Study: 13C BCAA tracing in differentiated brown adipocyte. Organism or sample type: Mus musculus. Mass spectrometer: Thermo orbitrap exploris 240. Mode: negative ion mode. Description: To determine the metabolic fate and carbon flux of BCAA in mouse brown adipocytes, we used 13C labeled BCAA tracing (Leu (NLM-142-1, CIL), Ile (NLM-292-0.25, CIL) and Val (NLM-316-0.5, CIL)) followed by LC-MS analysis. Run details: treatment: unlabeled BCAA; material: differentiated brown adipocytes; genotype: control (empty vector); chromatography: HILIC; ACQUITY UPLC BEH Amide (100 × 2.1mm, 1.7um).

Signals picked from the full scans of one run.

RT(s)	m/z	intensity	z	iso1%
356	119.0170	5.1e5	-	-
356	150.0422	3.1e5	-	-
356	212.0331	2.8e5	-	-
356	207.0636	2.4e5	-	-
356	238.0933	1.7e5	-	-
356	235.9737	1.5e5	-	-
356	337.0546	1.5e5	-	-
356	267.0907	1.4e5	-	-
356	237.0617	1.3e5	-	-
356	181.0718	1.2e5	-	-
356	129.0194	1.0e5	-	-
356	209.0667	8.3e4	-	-
356	233.0780	8.1e4	-	-
356	278.0437	8.0e4	-	-
357	187.0014	6.0e5	-	-
357	214.0488	5.6e5	-	-
357	210.9626	3.0e5	-	-
357	736.7926	1.5e5	-	-
357	149.9448	9.4e4	-	-
357	260.9594	9.2e4	-	-
357	170.9701	9.1e4	-	-
357	394.8954	8.8e4	-	-
357	173.0568	7.8e4	-	-
358	686.8113	1.1e6	1	30
358	452.9015	9.6e5	1	9
358	648.8554	8.4e5	1	17
358	784.7883	7.9e5	1	20
358	436.9061	4.8e5	-	-
358	336.9712	4.7e5	1	14
358	434.9477	3.3e5	-	-
358	240.9523	2.7e5	-	-
358	604.8654	2.7e5	-	-
358	884.7674	2.3e5	-	-
358	238.9940	2.2e5	-	-
358	534.8835	2.1e5	-	-
358	354.9239	1.9e5	-	-
358	139.9756	1.9e5	-	-
358	132.9465	1.5e5	-	-
358	97.9772	1.4e5	-	-
358	203.0870	1.3e5	-	-
358	171.0065	1.2e5	-	-
358	737.7936	1.2e5	-	-
358	788.7854	1.1e5	-	-
358	746.8320	1.0e5	-	-
358	216.0280	1.0e5	-	-
358	382.9553	1.0e5	-	-
358	143.9704	9.5e4	-	-
358	412.9072	8.9e4	-	-
358	690.8077	8.1e4	-	-
358	744.8533	1.1e6	1	17
358	550.8783	1.0e6	1	11
358	338.9287	9.7e5	1	6
358	588.8343	6.3e5	1	15
358	356.9407	6.1e5	-	-
358	454.9172	5.9e5	-	-
358	490.8571	5.5e5	1	11
358	202.0724	4.5e5	-	-
358	882.7650	4.0e5	-	-
358	202.0849	3.5e5	1	15
358	552.8943	3.4e5	-	-
358	202.0838	2.6e5	1	21
358	202.0738	2.6e5	-	-
358	159.9652	2.1e5	-	-
358	532.9250	2.1e5	-	-
358	203.0742	2.0e5	-	-
358	114.9803	1.9e5	-	-
358	160.9933	1.9e5	-	-
358	606.8637	1.8e5	-	-
358	438.9043	1.8e5	-	-
358	202.0869	1.6e5	-	-
358	735.8005	1.5e5	2	55
358	436.9461	1.0e5	-	-
358	886.7437	1.0e5	-	-
358	212.9574	9.7e4	-	-
358	412.9568	8.5e4	-	-
358	296.9189	7.9e4	-	-
359	294.9031	7.4e5	1	8
359	392.8797	6.5e5	1	11
359	182.0571	3.4e5	-	-
359	158.9701	2.7e5	-	-
359	137.9963	1.5e5	-	-
359	688.7907	1.4e5	1	56
359	786.7670	1.2e5	1	79
359	884.7413	1.2e5	-	-
359	172.0727	1.2e5	-	-
359	265.0750	1.1e5	-	-
359	314.9803	1.1e5	-	-
359	132.0667	9.5e4	-	-
359	236.1656	9.1e4	-	-
360	235.1816	4.8e5	-	-
360	207.0636	4.5e5	-	-
360	135.0506	2.0e5	-	-
360	590.8137	1.4e5	-	-
361	448.8463	1.2e5	-	-
362	117.0194	9.8e5	-	-
362	252.8925	3.1e5	-	-
362	334.8384	2.2e5	-	-
362	350.8690	2.2e5	-	-
362	394.8590	1.7e5	-	-
362	432.8150	1.6e5	-	-
362	492.8366	1.4e5	-	-
362	160.9494	9.8e4	-	-
362	165.0404	9.1e4	-	-
362	530.7923	8.0e4	-	-
362	336.8365	7.8e4	-	-
363	236.8612	2.3e5	-	-
363	296.8824	1.0e5	-	-
364	292.0611	3.6e5	1	9
364	162.9398	1.8e5	-	-
364	334.8958	1.4e5	-	-
364	171.0662	1.1e5	-	-
364	416.8410	8.0e4	-	-
365	227.0674	4.0e5	1	11
365	278.9292	2.4e5	1	7
365	376.9057	1.4e5	-	-
365	318.8644	1.1e5	-	-
366	193.0717	1.2e5	-	-
366	220.8872	1.1e5	-	-
367	167.0210	5.3e5	1	8
367	236.9186	2.1e5	-	-
368	182.0319	1.7e5	-	-
369	515.1026	2.3e5	1	20
369	318.9217	1.3e5	-	-
369	360.9317	1.3e5	-	-
370	146.9660	6.5e5	-	-
370	211.0014	8.3e4	-	-
371	278.9865	8.6e4	-	-
371	442.9351	8.1e4	-	-
372	117.0194	1.1e6	1	5
372	220.9446	1.8e5	-	-
372	400.9244	8.3e4	-	-
373	262.9552	2.7e5	-	-
373	344.9577	1.9e5	-	-
373	302.9478	1.5e5	-	-
374	166.0621	1.1e5	-	-
374	149.0455	9.4e4	-	-
374	142.9962	7.9e4	-	-
374	103.0037	4.3e5	1	3
374	172.0251	1.8e5	-	-
374	426.9611	1.3e5	-	-
374	384.9504	1.2e5	1	8
374	360.9891	1.1e5	1	10
374	250.0181	9.8e4	-	-
374	251.0773	8.2e4	-	-
375	181.0094	1.8e5	-	-
375	204.9706	1.3e5	-	-
375	508.9645	8.9e4	-	-
375	466.9538	8.8e4	-	-
375	101.9809	8.7e4	-	-
376	223.0200	4.4e5	-	-
376	246.9812	3.3e5	1	7
376	143.9914	2.5e5	-	-
376	305.0232	2.5e5	-	-
376	263.0126	2.2e5	-	-
376	328.9845	2.2e5	1	9
376	345.0151	2.2e5	1	7
376	410.9871	1.5e5	1	14
376	387.0258	1.4e5	1	11
376	286.9738	1.4e5	-	-
376	368.9763	1.2e5	-	-
376	427.0185	8.5e4	-	-
377	172.9579	3.0e5	-	-
378	108.0123	7.0e5	-	-
378	223.0282	2.3e5	-	-
379	306.0403	5.1e5	1	12
379	187.0976	1.3e5	-	-
379	328.0223	9.7e4	-	-
379	163.0248	9.3e4	-	-
379	144.0125	7.7e4	-	-
379	321.0174	4.0e5	-	-
379	109.0158	3.0e5	-	-
379	148.0050	1.9e5	-	-
379	292.1040	1.5e5	-	-
379	194.9859	1.3e5	-	-
379	283.2028	1.2e5	-	-
379	165.9710	1.0e5	-	-
379	205.9895	9.6e4	-	-
379	282.9773	9.5e4	-	-
379	208.9640	8.2e4	-	-
380	281.9778	1.1e6	-	-
380	190.0156	1.1e6	1	5
380	361.1044	1.0e6	1	10
380	119.9761	9.8e5	-	-
380	518.1022	9.7e5	1	20
380	241.0100	5.7e5	-	-
380	110.0083	5.6e5	-	-
380	124.0074	4.8e5	-	-
380	286.0604	4.6e5	-	-
380	305.0451	4.5e5	1	9
380	122.9758	3.2e5	-	-
380	295.0243	3.1e5	-	-
380	123.9021	3.0e5	-	-
380	288.0760	2.9e5	-	-
380	279.0068	2.9e5	-	-
380	188.0023	2.7e5	-	-
380	179.0561	2.4e5	-	-
380	324.0248	2.2e5	-	-
380	154.0622	2.1e5	-	-
380	137.9867	2.0e5	-	-
380	153.9816	1.9e5	-	-
380	403.0200	1.5e5	-	-
380	165.0193	1.4e5	-	-
380	165.0529	1.4e5	-	-
380	292.0835	1.3e5	-	-
380	330.0404	1.1e5	-	-
380	540.0842	9.4e4	-	-
380	208.9850	9.3e4	-	-
380	183.0636	8.5e4	-	-
381	315.0809	3.7e5	1	10
381	272.0188	2.8e5	1	7
381	130.0510	2.3e5	-	-
381	371.1191	1.7e5	-	-
381	133.0143	1.5e5	-	-
381	179.0381	1.4e5	-	-
381	311.0986	1.4e5	-	-
381	293.1760	1.2e5	1	23
381	295.9800	9.6e4	-	-
381	253.0389	9.2e4	-	-
381	443.0127	8.4e4	-	-
382	118.0510	8.6e5	-	-
382	170.0434	6.6e5	-	-
382	194.9059	3.2e5	-	-
382	288.0619	1.4e5	-	-
382	175.0612	1.4e5	-	-
382	125.9003	1.3e5	-	-
382	197.0429	1.3e5	-	-
382	203.0286	1.2e5	-	-
382	213.0172	1.1e5	-	-
382	126.9051	9.5e4	-	-
382	246.0593	8.9e4	-	-
383	158.0095	6.7e5	-	-
383	89.0437	6.1e5	-	-
383	114.9363	2.4e5	-	-
383	204.9706	2.0e5	-	-
383	115.0037	1.1e5	-	-
383	125.8991	8.6e4	-	-
383	155.0018	1.2e6	-	-
383	147.9466	1.3e5	-	-
384	143.9914	6.5e5	-	-
384	647.9724	3.4e5	-	-
384	253.0306	2.5e5	-	-
384	320.9973	2.4e5	-	-
384	194.9886	1.9e5	-	-
385	580.0589	1.0e6	-	-
385	124.0016	9.9e5	-	-
385	130.0622	9.6e5	-	-
385	614.9862	6.4e5	-	-
385	203.0861	5.4e5	-	-
385	512.9866	5.1e5	-	-
385	662.0624	4.7e5	-	-
385	331.0002	2.7e5	-	-
385	587.4756	2.7e5	-	-
385	485.0028	2.2e5	-	-
385	155.0327	1.9e5	-	-
386	891.5269	6.7e5	-	-
386	844.9637	5.9e5	-	-
386	116.9725	3.3e5	-	-
386	239.0773	3.1e5	-	-
386	402.9999	2.4e5	-	-
386	82.0033	1.9e5	-	-
386	478.9747	1.6e5	-	-
387	604.0150	1.1e6	2	37
387	698.4996	1.1e6	2	43
387	657.4983	1.1e6	-	-
387	768.5222	1.1e6	-	-
387	203.0742	1.1e6	-	-
387	141.0227	9.8e5	-	-
387	619.0197	9.8e5	-	-
387	739.5012	9.6e5	2	101
387	553.0118	9.5e5	-	-
387	686.5192	9.1e5	2	52
387	797.5434	8.7e5	-	-
387	809.5239	8.4e5	-	-
387	171.0275	7.9e5	-	-
387	873.9854	7.8e5	2	70
387	832.9840	7.5e5	2	77
387	79.4496	7.4e5	-	-
387	645.5176	7.0e5	2	50
387	141.0238	6.6e5	-	-
387	701.0226	6.1e5	-	-
387	879.5460	5.4e5	2	153
387	203.0869	5.1e5	-	-
387	76.2564	4.6e5	-	-
387	141.0106	4.3e5	-	-
387	715.5403	4.1e5	-	-
387	141.0096	4.0e5	-	-
387	635.0152	3.6e5	-	-
387	676.9927	3.6e5	-	-
387	96.7575	3.5e5	-	-
387	73.0004	3.0e5	-	-
387	673.0283	2.9e5	-	-
387	117.2585	2.2e5	-	-
387	822.9832	2.0e5	-	-
387	335.0341	1.9e5	-	-
387	128.0047	1.7e5	-	-
388	780.5030	1.0e6	2	58
388	627.9761	9.7e5	1	29
388	124.0016	9.2e5	-	-
388	594.9902	8.9e5	-	-
388	821.5049	8.9e5	2	91
388	616.4969	8.7e5	2	43
388	575.4954	8.5e5	-	-
388	696.9891	5.8e5	-	-
388	778.9927	5.5e5	-	-
388	803.9632	5.1e5	-	-
388	635.9916	4.7e5	-	-
388	885.9657	4.4e5	-	-
388	534.4937	4.4e5	2	54
388	669.4792	4.3e5	-	-
388	751.4825	4.0e5	-	-
388	860.9951	2.9e5	-	-
388	127.9965	2.5e5	-	-
388	470.0438	2.3e5	-	-
388	201.0709	2.1e5	-	-
388	658.9759	1.8e5	-	-
388	413.0020	1.7e5	-	-
389	179.0381	9.5e5	-	-
389	692.0727	9.1e5	-	-
389	586.9745	8.3e5	-	-
389	762.9607	8.1e5	-	-
389	680.9577	6.9e5	-	-
389	553.9882	6.3e5	-	-
389	532.9829	4.9e5	-	-
389	729.9759	3.2e5	-	-
389	504.9710	3.1e5	-	-
389	740.9793	3.0e5	-	-
389	628.4772	2.9e5	2	97
389	233.0867	2.7e5	-	-
389	182.0128	1.8e5	-	-
390	119.0170	5.4e5	-	-
390	450.9797	5.1e5	-	-
390	222.0360	4.9e5	-	-
390	304.0393	4.6e5	-	-
390	386.0418	4.2e5	-	-
390	545.9730	4.1e5	2	79
390	468.0449	3.7e5	-	-
390	565.9690	3.2e5	-	-
390	639.9559	3.1e5	-	-
390	235.1817	2.3e5	-	-
390	281.1079	9.3e5	1	11
390	155.0018	9.1e5	-	-
390	122.0224	6.4e5	-	-
390	74.0247	5.0e5	-	-
390	368.9764	4.4e5	-	-
390	119.0350	4.3e5	-	-
390	72.0091	3.3e5	-	-
390	292.0163	3.1e5	-	-
390	158.0434	2.8e5	-	-
390	142.9962	2.7e5	-	-
390	516.9516	2.4e5	-	-
390	154.9473	1.8e5	-	-
390	150.0420	1.6e5	-	-
390	232.9791	1.3e5	-	-
390	704.9194	1.2e5	-	-
390	262.0285	1.1e5	-	-
390	116.9345	1.1e5	-	-
390	470.0239	1.1e5	-	-
390	147.9465	9.8e4	-	-
390	475.9503	9.5e4	-	-
390	599.4537	9.2e4	-	-
390	483.9655	8.9e4	-	-
391	286.9739	3.3e5	1	6
391	114.9363	1.8e5	-	-
391	117.0558	1.0e5	-	-
391	528.9321	8.1e4	-	-
392	204.9706	2.7e5	-	-
392	434.9484	2.4e5	-	-
392	352.9450	1.9e5	-	-
392	521.1020	1.3e5	-	-
392	540.9128	9.1e4	-	-
392	220.1190	9.0e4	-	-
393	165.0193	5.9e5	-	-
393	622.9161	1.4e5	-	-
393	159.0298	9.8e4	-	-
394	146.9660	7.8e5	-	-
394	286.0604	1.1e5	-	-
394	270.9425	8.8e4	-	-
394	100.9856	8.0e4	-	-
395	117.0194	4.2e5	-	-
395	265.0831	3.6e5	1	12
396	73.0295	3.9e5	-	-
397	156.0279	7.0e5	-	-
397	165.0404	5.0e5	1	5
397	119.0350	3.4e5	-	-
397	101.9809	1.4e5	-	-
397	236.9529	9.8e4	-	-
397	126.9051	8.8e4	-	-
397	195.9059	8.2e4	-	-
398	99.0064	1.1e6	-	-
398	123.9021	2.8e5	-	-
398	116.9286	2.7e5	-	-
398	292.0163	2.7e5	-	-
398	94.9806	2.4e5	-	-
398	309.0400	2.4e5	-	-
398	114.9363	1.7e5	-	-
398	154.9474	1.5e5	-	-
398	521.1019	1.5e5	1	21
398	193.0353	1.4e5	-	-
398	247.9900	1.4e5	-	-
398	232.9791	1.3e5	-	-
